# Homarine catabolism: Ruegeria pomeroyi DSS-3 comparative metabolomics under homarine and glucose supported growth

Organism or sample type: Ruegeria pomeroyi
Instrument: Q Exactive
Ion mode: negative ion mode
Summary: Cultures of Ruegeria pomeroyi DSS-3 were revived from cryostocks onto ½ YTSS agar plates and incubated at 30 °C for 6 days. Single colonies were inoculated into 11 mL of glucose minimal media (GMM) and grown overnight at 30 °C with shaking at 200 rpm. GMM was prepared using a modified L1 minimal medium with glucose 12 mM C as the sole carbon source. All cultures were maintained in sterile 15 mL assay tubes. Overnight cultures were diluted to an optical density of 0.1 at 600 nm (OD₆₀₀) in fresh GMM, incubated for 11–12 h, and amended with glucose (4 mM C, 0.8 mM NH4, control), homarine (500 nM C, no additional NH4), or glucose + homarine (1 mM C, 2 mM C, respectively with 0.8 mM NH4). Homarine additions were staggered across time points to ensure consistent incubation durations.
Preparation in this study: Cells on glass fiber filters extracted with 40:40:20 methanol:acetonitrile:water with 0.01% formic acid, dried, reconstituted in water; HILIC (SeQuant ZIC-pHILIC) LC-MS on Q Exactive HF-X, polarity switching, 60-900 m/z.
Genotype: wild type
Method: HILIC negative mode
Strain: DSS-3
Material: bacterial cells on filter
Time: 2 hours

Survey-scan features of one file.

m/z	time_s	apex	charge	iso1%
191.0567	909	6.6e4	-	-
154.0613	909	4.2e4	-	-
100.0028	909	3.5e4	-	-
169.0511	909	3.3e4	-	-
173.9566	910	1.7e5	-	-
174.9539	910	9.8e4	-	-
116.9583	910	3.8e4	-	-
107.0370	910	3.8e4	-	-
84.0272	911	4.1e4	-	-
110.0236	912	3.7e4	-	-
242.9041	912	3.5e4	-	-
96.0554	913	8.2e4	-	-
92.0322	913	3.4e4	-	-
69.0081	915	7.4e4	-	-
135.0301	915	5.0e4	-	-
179.0566	915	4.9e4	-	-
203.0566	915	4.1e4	-	-
112.0392	915	3.8e4	-	-
239.1050	915	3.4e4	-	-
134.0349	916	2.6e5	-	-
131.0353	916	2.5e5	-	-
107.0432	916	1.7e5	-	-
175.0618	916	1.7e5	-	-
202.0728	916	8.7e4	-	-
135.0553	916	7.1e4	-	-
89.0132	916	6.9e4	-	-
184.0621	916	6.1e4	-	-
120.0192	916	5.3e4	-	-
174.0777	916	4.3e4	-	-
159.0303	916	4.2e4	-	-
134.0461	916	3.6e4	-	-
255.0998	916	3.5e4	-	-
122.0348	917	2.8e5	-	-
76.9868	917	9.4e4	-	-
150.0299	917	7.9e4	-	-
104.0242	917	6.3e4	-	-
185.0823	917	6.2e4	-	-
94.0034	917	5.9e4	-	-
235.1211	917	5.3e4	-	-
98.0347	917	4.9e4	-	-
151.0503	917	4.9e4	-	-
126.0297	917	4.0e4	-	-
61.0166	918	1.0e5	-	-
98.9546	919	3.3e5	-	-
99.9246	919	1.1e5	-	-
228.0694	919	8.5e4	-	-
100.0028	920	4.3e4	-	-
98.9654	921	4.4e4	-	-
201.0775	922	7.9e4	-	-
228.0886	922	6.3e4	-	-
174.0664	922	6.1e4	-	-
174.0776	922	3.9e4	-	-
96.9762	923	2.3e5	-	-
226.8382	923	5.4e4	-	-
160.0621	923	4.6e4	-	-
196.0621	923	4.1e4	-	-
129.0545	923	3.8e4	-	-
246.9297	924	5.4e4	-	-
158.0714	925	3.6e4	-	-
205.0725	926	5.0e4	-	-
101.0344	926	3.9e4	-	-
118.0399	927	2.5e5	-	-
171.0668	927	2.3e5	-	-
144.0557	927	1.1e5	-	-
146.0714	927	1.1e5	-	-
146.0350	927	8.9e4	-	-
216.0886	927	7.8e4	-	-
161.0823	927	6.2e4	-	-
119.0603	927	5.6e4	-	-
200.0937	927	5.0e4	-	-
105.0446	928	3.1e5	-	-
133.0509	928	2.6e5	-	-
157.0510	928	2.2e5	-	-
130.0400	928	2.2e5	-	-
159.0667	928	1.9e5	-	-
107.0432	928	1.9e5	-	-
186.0777	928	1.6e5	-	-
162.0664	928	1.6e5	-	-
147.0666	928	1.5e5	-	-
149.0459	928	1.4e5	-	-
90.0085	928	1.4e5	-	-
198.0779	928	9.2e4	-	-
133.0396	928	7.7e4	-	-
108.0555	928	7.7e4	-	-
193.0723	928	6.9e4	-	-
183.0669	928	5.4e4	-	-
164.0820	928	5.4e4	-	-
158.0463	928	5.0e4	-	-
156.0558	928	5.0e4	-	-
95.9789	929	3.2e5	-	-
61.0364	929	7.8e4	-	-
204.0887	929	4.0e4	-	-
132.9832	929	3.9e4	-	-
61.0358	930	9.7e4	-	-
110.0235	932	3.8e4	-	-
74.9925	933	2.1e5	-	-
95.9748	933	3.7e4	-	-
166.0535	936	1.4e5	-	-
195.9052	938	7.0e4	-	-
243.0999	940	3.6e4	-	-
134.9596	940	3.6e4	-	-
214.0812	941	1.1e5	-	-
188.9386	941	7.2e4	-	-
136.9390	941	4.8e4	-	-
179.0567	941	4.3e4	-	-
183.0668	941	4.1e4	-	-
230.1044	941	3.6e4	-	-
203.0567	941	3.5e4	-	-
213.0892	941	3.4e4	-	-
122.0348	942	2.9e5	-	-
66.0085	942	1.9e5	-	-
111.0188	942	1.3e5	-	-
173.0459	942	8.3e4	-	-
201.0775	942	6.6e4	-	-
225.0890	942	5.6e4	-	-
191.0568	942	4.6e4	-	-
204.0886	942	4.2e4	-	-
93.0445	942	4.1e4	-	-
200.0572	942	4.0e4	-	-
229.0841	942	3.9e4	-	-
237.0891	942	3.3e4	-	-
61.0169	943	8.4e4	-	-
80.0105	945	6.4e4	-	-
162.0776	945	5.5e4	-	-
203.0933	945	4.3e4	-	-
188.0571	945	3.6e4	-	-
76.0027	947	4.7e4	-	-
84.0271	947	3.4e4	-	-
228.0695	949	4.5e4	-	-
239.1398	949	4.0e4	-	-
262.9071	949	3.9e4	-	-
117.9275	950	1.2e5	-	-
149.0539	950	4.4e4	-	-
107.0368	950	4.1e4	-	-
224.9060	953	4.0e4	-	-
193.0723	953	3.9e4	-	-
61.0164	956	9.1e4	-	-
166.9565	956	7.0e4	-	-
196.0622	956	3.5e4	-	-
155.0582	957	4.5e4	-	-
76.9868	959	5.6e4	-	-
151.0503	959	4.0e4	-	-
137.0457	959	3.7e4	-	-
61.0011	960	1.9e5	-	-
114.9329	960	6.4e4	-	-
228.0695	960	3.9e4	-	-
116.9584	961	4.3e4	-	-
149.0346	962	3.6e4	-	-
100.9843	963	1.7e5	-	-
99.0187	963	1.3e5	-	-
108.0555	963	7.8e4	-	-
244.9055	963	4.8e4	-	-
162.9591	964	1.2e5	-	-
164.0819	964	4.8e4	-	-
238.8887	964	3.5e4	-	-
61.0149	965	7.5e4	-	-
98.9655	965	4.0e4	-	-
129.0546	965	3.9e4	-	-
118.9409	966	1.4e5	-	-
77.9683	966	6.0e4	-	-
128.0090	966	3.9e4	-	-
126.0297	967	5.7e4	-	-
72.9918	968	4.5e4	-	-
88.9868	968	4.2e4	-	-
152.9166	968	3.5e4	-	-
100.0028	969	4.6e4	-	-
61.0267	969	4.3e4	-	-
243.1000	970	3.8e4	-	-
210.0589	971	9.3e4	-	-
139.0502	971	7.9e4	-	-
157.0112	971	4.5e4	-	-
122.0348	972	3.4e5	-	-
163.0616	972	3.4e5	-	-
66.0085	972	3.2e5	-	-
130.0400	972	2.6e5	-	-
95.0238	972	2.6e5	-	-
150.0663	972	2.5e5	-	-
110.0347	972	2.4e5	-	-
124.0505	972	2.3e5	-	-
65.9973	972	2.2e5	-	-
107.0239	972	2.2e5	-	-
111.0552	972	1.7e5	-	-
121.0395	972	1.6e5	-	-
108.0191	972	1.6e5	-	-
189.0774	972	1.5e5	-	-
93.0082	972	1.4e5	-	-
177.0773	972	1.4e5	-	-
150.0298	972	1.1e5	-	-
134.0714	972	1.1e5	-	-
67.0289	972	1.1e5	-	-
76.9868	972	1.0e5	-	-
172.0621	972	9.6e4	-	-
113.0345	972	9.5e4	-	-
98.0347	972	9.5e4	-	-
133.0396	972	9.0e4	-	-
293.1759	972	8.8e4	-	-
138.0298	972	7.9e4	-	-
228.9315	972	7.2e4	-	-
204.0885	972	6.2e4	-	-
210.0780	972	6.1e4	-	-
205.0725	972	6.0e4	-	-
191.0932	972	5.9e4	-	-
104.0241	972	5.8e4	-	-
225.0890	972	5.8e4	-	-
179.0566	972	5.5e4	-	-
135.0302	972	5.5e4	-	-
94.0034	972	5.4e4	-	-
200.0936	972	5.3e4	-	-
193.0724	972	5.1e4	-	-
135.0665	972	5.1e4	-	-
174.0665	972	4.9e4	-	-
85.0394	972	4.6e4	-	-
177.0409	972	4.5e4	-	-
191.0567	972	4.5e4	-	-
132.0192	972	4.3e4	-	-
149.0346	972	4.2e4	-	-
176.0457	972	4.1e4	-	-
61.0358	973	1.0e5	-	-
156.0558	974	4.6e4	-	-
209.0086	977	2.2e5	-	-
165.0184	978	1.0e5	-	-
76.0027	978	3.4e4	-	-
154.0612	978	4.5e4	-	-
61.0035	979	7.7e4	-	-
68.9945	979	5.0e4	-	-
61.0091	979	3.6e4	-	-
118.9257	979	3.5e4	-	-
204.9126	980	5.7e4	-	-
239.1397	980	4.5e4	-	-
224.9059	980	4.2e4	-	-
157.0112	981	4.6e4	-	-
61.0260	981	4.3e4	-	-
183.0669	981	3.7e4	-	-
180.9573	982	1.2e5	-	-
100.0392	982	7.7e4	-	-
72.9918	982	5.1e4	-	-
174.0776	982	3.4e4	-	-
61.0167	983	9.2e4	-	-
262.9074	983	4.5e4	-	-
137.0458	984	3.9e4	-	-
122.0348	985	2.0e5	-	-
161.0459	985	8.4e4	-	-
228.0887	985	5.2e4	-	-
158.0462	985	4.6e4	-	-
226.8333	985	4.5e4	-	-
98.9655	985	3.4e4	-	-
61.0168	986	7.9e4	-	-
162.0776	986	4.5e4	-	-
203.0932	986	4.2e4	-	-
78.9656	986	3.9e4	-	-
176.9319	986	3.4e4	-	-
107.0368	987	3.6e4	-	-
135.0665	989	3.5e4	-	-
164.0819	990	3.8e4	-	-
86.0235	995	1.9e5	-	-
246.9297	996	7.0e4	-	-
280.9052	996	3.8e4	-	-
224.9058	996	3.6e4	-	-
234.9319	997	4.0e4	-	-
129.0545	998	4.0e4	-	-
158.0715	999	4.3e4	-	-
855.2539	1002	7.7e4	-	-
284.4136	1002	5.4e4	-	-
121.0508	1002	2.9e5	-	-
133.0508	1002	2.2e5	-	-
157.0510	1002	2.2e5	-	-
147.0666	1002	1.5e5	-	-
189.0775	1002	1.3e5	-	-
149.0458	1002	1.2e5	-	-
187.0618	1002	1.1e5	-	-
119.0239	1002	1.1e5	-	-
116.0242	1002	1.0e5	-	-
146.0713	1002	1.0e5	-	-
173.0824	1002	1.0e5	-	-
202.0728	1002	8.9e4	-	-
174.0664	1002	6.2e4	-	-
156.0557	1002	5.0e4	-	-
174.0776	1002	4.8e4	-	-
203.0931	1002	4.5e4	-	-
176.0820	1002	4.0e4	-	-
226.8328	1002	3.5e4	-	-
188.0933	1002	3.4e4	-	-
122.0348	1003	2.5e5	-	-
110.0348	1003	1.9e5	-	-
66.0085	1003	1.8e5	-	-
76.0027	1003	6.7e4	-	-
200.0935	1003	4.8e4	-	-
188.0571	1003	4.6e4	-	-
328.8786	1003	3.8e4	-	-
151.0615	1003	3.6e4	-	-
96.9762	1004	1.7e5	-	-
125.0345	1004	1.3e5	-	-
166.0612	1004	7.1e4	-	-
76.9868	1004	6.4e4	-	-
98.0347	1004	5.8e4	-	-
94.0034	1004	5.2e4	-	-
151.0504	1004	5.1e4	-	-
61.0038	1004	4.6e4	-	-
61.0262	1005	4.5e4	-	-
192.9099	1005	3.8e4	-	-
80.9155	1006	3.3e4	-	-
178.0614	1007	5.5e4	-	-
147.0302	1007	3.9e4	-	-
61.0165	1008	1.1e5	-	-
75.9933	1008	4.4e4	-	-
112.0391	1008	4.3e4	-	-
175.0617	1009	1.7e5	-	-
120.0192	1009	6.8e4	-	-
123.0188	1009	6.2e4	-	-
225.0889	1009	5.2e4	-	-
135.0665	1009	4.1e4	-	-
160.0506	1010	9.5e4	-	-
135.0189	1010	3.9e4	-	-
205.0725	1011	4.6e4	-	-
92.0241	1012	3.4e5	-	-
110.0348	1012	1.9e5	-	-
94.0285	1012	9.9e4	-	-
76.9867	1012	6.3e4	-	-
160.0619	1012	5.6e4	-	-
164.0820	1012	5.6e4	-	-
216.7316	1012	5.6e4	-	-
115.0024	1012	4.4e4	-	-
158.0714	1012	3.6e4	-	-
262.9073	1013	5.2e4	-	-
325.6017	1013	5.0e4	-	-
61.0071	1013	3.7e4	-	-
61.0168	1014	8.2e4	-	-
84.0271	1014	5.1e4	-	-
179.0566	1014	4.8e4	-	-
162.0775	1015	4.9e4	-	-
280.9051	1015	4.2e4	-	-
61.0255	1015	4.0e4	-	-
154.0612	1015	3.6e4	-	-
652.2109	1016	9.7e4	1	44
184.0621	1016	5.9e4	-	-
216.1348	1019	9.0e4	-	-
132.9832	1019	4.5e4	-	-
203.0933	1019	4.3e4	-	-
238.8887	1019	4.1e4	-	-
104.0241	1022	5.4e4	-	-
151.0615	1022	4.5e4	-	-
116.9273	1023	3.1e5	-	-
226.8288	1023	4.1e4	-	-
328.8785	1023	3.6e4	-	-
193.0723	1024	4.6e4	-	-
98.9546	1025	3.7e4	-	-
155.0582	1025	5.1e4	-	-
110.0235	1025	4.4e4	-	-
158.0714	1025	3.9e4	-	-
200.0573	1025	3.7e4	-	-
159.0303	1025	3.7e4	-	-
90.0085	1026	9.3e4	-	-
122.9664	1026	9.1e4	-	-
140.9645	1027	9.8e4	-	-
89.0132	1027	5.7e4	-	-
119.0603	1027	5.6e4	-	-
146.0542	1028	3.7e4	-	-
77.9683	1029	3.9e4	-	-
61.0270	1030	6.0e4	-	-
61.0045	1030	4.6e4	-	-
122.0348	1031	3.3e5	-	-
161.0459	1031	1.1e5	-	-
146.0349	1031	9.9e4	-	-
190.0727	1031	8.0e4	-	-
158.0463	1031	7.0e4	-	-
161.0823	1031	6.7e4	-	-
179.0567	1031	5.6e4	-	-
191.0567	1031	5.6e4	-	-
210.0780	1031	5.2e4	-	-
61.0092	1031	4.8e4	-	-
156.0557	1031	3.7e4	-	-
108.0384	1032	6.3e4	-	-
228.0887	1032	5.6e4	-	-
151.0503	1032	4.8e4	-	-
84.0272	1032	4.1e4	-	-
72.9918	1032	4.0e4	-	-
135.0301	1032	4.0e4	-	-
126.0297	1033	5.1e4	-	-
137.0457	1033	4.7e4	-	-
154.0613	1034	5.5e4	-	-
158.0350	1034	4.3e4	-	-
156.9422	1037	1.5e5	-	-
222.9145	1037	8.7e4	-	-
61.0163	1037	7.3e4	-	-
183.0668	1037	3.6e4	-	-
91.0289	1038	3.3e5	1	9
101.0232	1039	9.0e4	-	-
61.0264	1039	4.2e4	-	-
136.9390	1039	3.7e4	-	-
61.0023	1041	8.4e4	-	-
157.0112	1041	4.5e4	-	-
226.8242	1042	3.4e4	-	-
61.0093	1044	4.0e4	-	-
165.0184	1044	3.6e4	-	-
61.0166	1046	8.2e4	-	-
161.0823	1047	4.8e4	-	-
156.9956	1048	3.9e4	-	-
68.9945	1048	4.8e4	-	-
98.0347	1048	4.0e4	-	-
69.0081	1049	7.1e4	-	-
